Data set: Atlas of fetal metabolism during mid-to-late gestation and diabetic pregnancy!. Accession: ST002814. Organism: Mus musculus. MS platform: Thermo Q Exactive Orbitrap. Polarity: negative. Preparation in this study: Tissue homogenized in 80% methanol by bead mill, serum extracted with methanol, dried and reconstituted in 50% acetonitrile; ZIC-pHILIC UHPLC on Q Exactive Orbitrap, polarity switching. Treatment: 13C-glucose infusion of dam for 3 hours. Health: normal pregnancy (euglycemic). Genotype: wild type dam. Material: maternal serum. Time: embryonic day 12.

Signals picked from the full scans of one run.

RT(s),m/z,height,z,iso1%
416,216.9951,2.3e5,-,-
416,195.1215,2.2e5,-,-
416,214.9884,1.7e5,-,-
416,215.0178,1.7e5,-,-
416,275.0529,1.7e5,-,-
416,216.0017,1.4e5,-,-
416,96.9709,1.4e5,-,-
416,147.0395,1.3e5,-,-
416,203.0662,1.2e5,-,-
416,221.1371,1.1e5,-,-
416,98.9551,1.0e5,-,-
416,298.0269,9.2e4,-,-
416,306.0985,9.2e4,-,-
416,186.0868,8.1e4,-,-
416,161.0075,6.3e4,-,-
416,218.0063,5.5e4,-,-
416,167.8351,5.0e4,-,-
416,226.0113,4.0e4,-,-
419,276.9740,1.9e5,-,-
419,263.9977,1.8e5,-,-
419,195.0568,1.8e5,-,-
419,194.9787,1.8e5,-,-
419,274.9762,1.7e5,-,-
419,177.0390,1.6e5,-,-
419,292.1025,1.6e5,-,-
419,217.0178,1.5e5,-,-
419,328.0790,1.3e5,-,-
419,468.1505,1.1e5,-,-
419,142.0493,6.8e4,-,-
419,344.0815,6.2e4,-,-
419,232.0814,6.0e4,-,-
419,211.9721,4.8e4,-,-
419,197.0269,4.7e4,-,-
422,399.0928,2.4e5,1,44
422,132.8662,2.2e5,-,-
422,134.8633,1.8e5,-,-
422,391.1077,1.5e5,-,-
422,221.0883,1.5e5,-,-
422,196.0629,1.4e5,-,-
422,91.0291,1.3e5,-,-
422,228.9924,1.1e5,-,-
422,225.0529,8.2e4,-,-
422,389.0363,8.0e4,-,-
422,108.9003,6.9e4,-,-
422,293.1059,6.7e4,-,-
422,169.8325,5.7e4,-,-
422,218.0754,5.5e4,-,-
422,212.0190,3.5e4,-,-
425,194.9763,2.8e5,-,-
425,292.0711,2.1e5,-,-
425,115.0020,1.8e5,-,-
425,403.0524,1.7e5,-,-
425,376.1163,1.6e5,-,-
425,195.1232,1.6e5,-,-
425,294.0680,1.0e5,-,-
425,377.1192,1.0e5,-,-
425,205.0700,9.1e4,-,-
425,387.0391,8.2e4,-,-
425,242.0789,7.9e4,-,-
425,388.1229,7.4e4,-,-
425,195.0691,6.1e4,-,-
425,320.0375,5.9e4,-,-
425,233.0292,5.6e4,-,-
425,136.8614,5.6e4,-,-
425,373.0750,5.4e4,-,-
425,403.0798,5.1e4,-,-
425,298.1219,4.2e4,-,-
429,215.0112,1.7e5,-,-
429,318.0403,1.5e5,-,-
429,221.0171,1.4e5,-,-
429,215.0545,1.3e5,-,-
429,215.0489,1.3e5,-,-
429,378.1226,9.0e4,-,-
429,365.0716,9.0e4,-,-
429,359.1081,8.1e4,-,-
432,353.0875,3.3e5,1,39
432,318.0943,2.7e5,-,-
432,316.1136,2.0e5,1,34
432,170.0556,1.9e5,-,-
432,103.9973,1.8e5,-,-
432,215.0454,1.8e5,-,-
432,293.0091,1.6e5,-,-
432,215.0738,1.6e5,-,-
432,345.0870,1.4e5,-,-
432,166.0372,1.3e5,-,-
432,288.0840,1.1e5,-,-
432,352.0916,1.1e5,-,-
432,223.0554,1.1e5,-,-
432,221.0607,1.1e5,-,-
432,345.0963,1.1e5,-,-
432,349.1101,9.3e4,-,-
432,183.9615,9.1e4,-,-
432,221.1411,8.6e4,-,-
432,217.0024,8.5e4,-,-
432,322.1339,5.3e4,-,-
432,223.0125,4.7e4,-,-
432,351.1070,4.2e4,-,-
432,217.9565,4.2e4,-,-
435,181.9644,2.3e5,-,-
435,344.0933,1.7e5,-,-
435,171.0048,1.5e5,-,-
435,221.0137,1.3e5,-,-
435,121.0399,1.3e5,-,-
435,282.0507,1.2e5,-,-
435,195.0775,1.1e5,-,-
435,188.0191,1.1e5,-,-
435,221.0851,1.1e5,-,-
435,216.0670,9.9e4,-,-
435,297.1068,9.7e4,-,-
435,189.0866,8.1e4,-,-
435,346.0997,7.0e4,-,-
435,346.0900,7.0e4,-,-
435,295.0058,6.6e4,-,-
435,217.9971,5.8e4,-,-
435,470.1115,5.7e4,-,-
435,129.0904,4.6e4,-,-
435,143.0697,3.9e4,-,-
438,124.0200,3.2e5,-,-
438,91.0488,1.7e5,-,-
438,220.9637,1.2e5,-,-
438,182.8966,1.0e5,-,-
438,217.1107,9.8e4,-,-
438,255.0756,8.6e4,-,-
438,462.1263,7.8e4,-,-
438,141.0153,7.5e4,-,-
438,203.0546,7.1e4,-,-
438,215.0770,7.0e4,-,-
438,89.0006,5.6e4,-,-
438,341.1484,5.5e4,-,-
441,316.1440,3.0e5,-,-
441,103.0295,2.0e5,-,-
441,89.0422,1.9e5,-,-
441,222.0608,1.9e5,-,-
441,125.0163,1.7e5,-,-
441,277.0576,1.6e5,-,-
441,73.0190,1.6e5,-,-
441,495.1612,1.6e5,-,-
441,386.1446,1.5e5,-,-
441,125.0228,1.4e5,-,-
441,511.1584,1.4e5,-,-
441,407.0781,1.4e5,-,-
441,182.9874,1.1e5,-,-
441,117.0361,9.6e4,-,-
441,279.0756,9.4e4,-,-
441,150.0472,9.4e4,-,-
441,90.0172,8.4e4,-,-
441,501.1818,8.2e4,-,-
441,505.1036,7.9e4,-,-
441,86.0313,7.9e4,-,-
441,72.9915,6.0e4,-,-
441,223.0635,5.9e4,-,-
441,277.0318,4.9e4,-,-
441,154.0857,4.4e4,-,-
441,329.1227,3.8e4,-,-
444,79.9554,3.1e5,-,-
444,144.0367,3.0e5,-,-
444,149.0534,2.9e5,-,-
444,72.0156,2.5e5,-,-
444,124.0096,2.4e5,-,-
444,95.0122,2.2e5,-,-
444,163.0507,2.2e5,-,-
444,228.0799,1.9e5,-,-
444,164.0540,1.7e5,-,-
444,136.0501,1.6e5,-,-
444,132.0366,1.5e5,-,-
444,124.0144,1.4e5,-,-
444,189.0775,1.4e5,-,-
444,123.9987,1.2e5,-,-
444,496.1647,1.1e5,-,-
444,83.0123,1.0e5,-,-
444,188.0744,1.0e5,-,-
444,497.1685,9.1e4,-,-
444,498.1714,8.6e4,-,-
444,371.1578,8.6e4,-,-
444,133.0400,7.9e4,-,-
444,96.0156,6.9e4,-,-
444,368.1476,6.4e4,-,-
444,487.1757,6.2e4,-,-
444,151.0506,5.7e4,-,-
444,166.0607,5.5e4,-,-
447,298.1127,2.5e5,-,-
447,145.1053,2.0e5,-,-
447,121.0401,1.9e5,-,-
447,116.0329,1.9e5,-,-
447,125.0028,1.9e5,-,-
447,363.1313,1.7e5,-,-
447,122.0434,1.4e5,-,-
447,364.1348,1.3e5,-,-
447,555.1926,1.2e5,1,58
447,382.0465,1.2e5,-,-
447,251.0165,1.1e5,-,-
447,492.1176,1.0e5,-,-
447,173.0075,9.8e4,-,-
447,162.9563,6.7e4,-,-
447,100.0290,6.7e4,-,-
447,263.1238,6.7e4,-,-
447,89.0325,6.6e4,-,-
447,99.0071,6.4e4,-,-
447,312.0854,5.5e4,-,-
447,270.0641,5.5e4,-,-
447,178.9909,5.4e4,-,-
447,288.0745,3.8e4,-,-
450,145.0133,3.3e5,1,14
450,124.0020,3.2e5,-,-
450,334.1242,2.8e5,1,31
450,553.1862,2.8e5,1,48
450,270.0753,2.4e5,-,-
450,379.1439,2.4e5,-,-
450,549.1728,2.2e5,-,-
450,145.0555,2.0e5,-,-
450,550.1760,1.9e5,1,55
450,167.0422,1.7e5,-,-
450,202.0708,1.2e5,-,-
450,89.0137,9.1e4,-,-
450,546.1696,9.1e4,-,-
450,454.1092,9.0e4,-,-
450,325.0624,6.8e4,-,-
450,559.2060,6.0e4,-,-
450,493.1212,5.9e4,-,-
450,325.1843,5.8e4,-,-
450,93.0161,4.8e4,-,-
450,300.1302,3.8e4,-,-
450,339.1495,3.3e4,-,-
453,124.0435,2.9e5,-,-
453,146.0575,2.9e5,-,-
453,173.0440,2.7e5,-,-
453,336.1398,2.7e5,1,38
453,548.1697,2.6e5,-,-
453,242.0505,2.4e5,1,28
453,335.0938,1.9e5,-,-
453,376.1336,1.8e5,-,-
453,317.1284,1.6e5,-,-
453,314.1152,1.6e5,-,-
453,113.0340,1.6e5,-,-
453,191.0547,1.6e5,-,-
453,356.1482,1.5e5,-,-
453,124.0243,1.3e5,-,-
453,461.1537,1.2e5,-,-
453,253.0553,1.1e5,-,-
453,125.0340,1.1e5,-,-
453,552.1864,1.1e5,-,-
453,182.9373,1.0e5,-,-
453,315.1185,9.8e4,-,-
453,340.1440,9.1e4,-,-
453,342.1597,8.2e4,-,-
453,361.0909,8.0e4,-,-
453,248.0705,7.0e4,-,-
453,462.1576,6.4e4,-,-
453,186.1121,6.3e4,-,-
453,299.0965,6.2e4,-,-
453,349.1600,5.8e4,-,-
453,171.0649,4.0e4,-,-
456,391.1012,2.8e5,1,32
456,112.0500,1.5e5,-,-
456,417.1864,1.3e5,-,-
456,446.1497,1.1e5,-,-
456,297.9712,1.1e5,-,-
456,148.0508,1.1e5,-,-
456,319.0256,1.1e5,-,-
456,416.1393,1.1e5,-,-
456,123.9861,1.0e5,-,-
456,418.1118,9.9e4,-,-
456,195.0589,6.8e4,-,-
456,397.1213,6.7e4,-,-
456,176.0551,6.6e4,-,-
456,114.0181,5.9e4,-,-
456,161.0552,5.1e4,-,-
456,146.0231,4.6e4,-,-
456,145.0965,4.5e4,-,-
456,111.0184,3.3e4,-,-
459,267.0712,2.6e5,1,27
459,299.1176,1.9e5,-,-
459,217.0815,1.4e5,-,-
459,144.0048,1.4e5,-,-
459,361.0056,1.2e5,-,-
459,209.0288,1.1e5,-,-
459,273.0065,1.1e5,-,-
459,242.0965,1.0e5,-,-
459,371.0815,1.0e5,-,-
459,454.1346,1.0e5,-,-
459,411.0730,9.5e4,-,-
459,466.1209,7.3e4,-,-
459,189.0391,6.8e4,-,-
459,190.0344,4.6e4,-,-
459,139.0054,4.5e4,-,-
459,105.0541,3.2e4,-,-
462,275.0221,2.6e5,-,-
462,170.9954,2.5e5,-,-
462,294.0747,2.0e5,-,-
462,444.1702,1.6e5,-,-
462,474.1072,1.6e5,-,-
462,324.0922,1.4e5,-,-
462,264.1080,9.7e4,-,-
462,225.0980,8.3e4,-,-
462,183.0297,7.7e4,-,-
462,294.0831,6.6e4,-,-
462,184.9323,4.4e4,-,-
462,251.0509,4.0e4,-,-
462,122.0010,3.2e4,-,-
465,130.9992,3.1e5,-,-
465,515.1114,1.9e5,-,-
465,290.9541,1.9e5,-,-
465,299.0234,1.6e5,-,-
465,512.1013,1.5e5,-,-
465,454.0431,1.3e5,-,-
465,219.0497,1.1e5,-,-
465,290.0616,1.0e5,-,-
465,341.1075,1.0e5,-,-
465,285.9316,9.8e4,-,-
465,573.1250,5.3e4,-,-
468,84.0075,2.4e5,-,-
468,145.0491,1.3e5,-,-
468,390.0323,6.5e4,-,-
468,73.2300,4.4e4,-,-
468,593.0441,4.0e4,-,-
468,305.0437,3.2e4,-,-
471,616.0951,3.2e5,1,36
471,329.1863,3.1e5,-,-
471,329.0889,2.6e5,-,-
471,291.2134,2.5e5,-,-
471,290.9468,2.2e5,-,-
471,291.1321,2.2e5,-,-
471,164.0317,2.0e5,2,11
471,164.0649,2.0e5,-,-
471,597.5975,1.7e5,3,83
471,329.1115,1.5e5,-,-
471,164.0043,1.5e5,-,-
471,584.1685,1.4e5,-,-
471,291.1509,1.3e5,-,-
471,344.0041,1.2e5,-,-
471,164.0390,1.0e5,-,-
471,182.9543,8.9e4,-,-
471,622.1152,7.3e4,-,-
471,540.1158,6.9e4,-,-
471,835.0735,6.0e4,-,-
471,946.1320,4.9e4,-,-
471,134.9594,4.6e4,-,-
471,80.1191,4.0e4,-,-
471,135.0435,3.9e4,-,-
471,182.9965,3.8e4,-,-
471,600.1177,3.1e4,-,-
471,205.1584,2.6e4,-,-
474,157.0200,3.1e5,-,-
474,434.0709,3.0e5,1,19
474,659.5668,3.0e5,-,-
474,989.1018,2.7e5,1,39
474,165.0080,2.3e5,-,-
474,824.0838,2.2e5,2,65
474,82.2574,1.9e5,-,-
474,337.0187,1.6e5,-,-
474,72.7706,1.3e5,-,-
474,145.0362,1.3e5,-,-
474,182.9354,1.2e5,-,-
474,169.9749,1.2e5,-,-
474,447.9465,9.1e4,-,-
474,273.0717,8.8e4,-,-
474,583.1718,8.8e4,-,-
474,168.0048,7.9e4,-,-
474,663.0591,7.5e4,-,-
474,448.1970,7.2e4,-,-
474,369.0084,6.9e4,-,-
474,214.0473,6.7e4,-,-
474,827.0823,5.7e4,-,-
474,311.0183,5.7e4,-,-
474,816.5962,5.5e4,-,-
474,284.0316,5.4e4,-,-
474,981.1134,4.8e4,-,-
474,705.0884,4.6e4,-,-
474,183.9906,4.6e4,-,-
474,484.0978,4.0e4,-,-
474,182.9802,3.6e4,-,-
474,94.9898,3.2e4,-,-
474,296.2581,2.4e4,-,-
477,291.0957,2.6e5,-,-
477,496.0418,2.2e5,-,-
477,486.0582,2.1e5,2,59
477,495.0393,2.1e5,-,-
477,651.0763,2.1e5,2,57
477,247.0924,2.0e5,1,14
477,505.0381,1.7e5,2,35
477,248.0174,1.4e5,-,-
477,670.0554,1.4e5,2,43
477,816.0949,1.2e5,-,-
477,182.9711,9.1e4,-,-
477,973.1230,8.8e4,1,57
477,384.9868,7.9e4,-,-
477,369.0593,7.1e4,-,-
477,247.0163,5.9e4,-,-
477,244.0001,4.5e4,-,-
477,247.5170,4.0e4,-,-
477,182.9462,3.8e4,-,-
477,102.0366,3.8e4,-,-
477,697.0136,3.7e4,-,-
477,989.6043,3.4e4,-,-
477,279.2319,2.9e4,-,-
477,85.0028,2.9e4,-,-
477,241.2161,2.5e4,-,-
480,681.0471,1.1e5,-,-
480,476.0814,9.7e4,-,-
480,244.0582,7.1e4,-,-
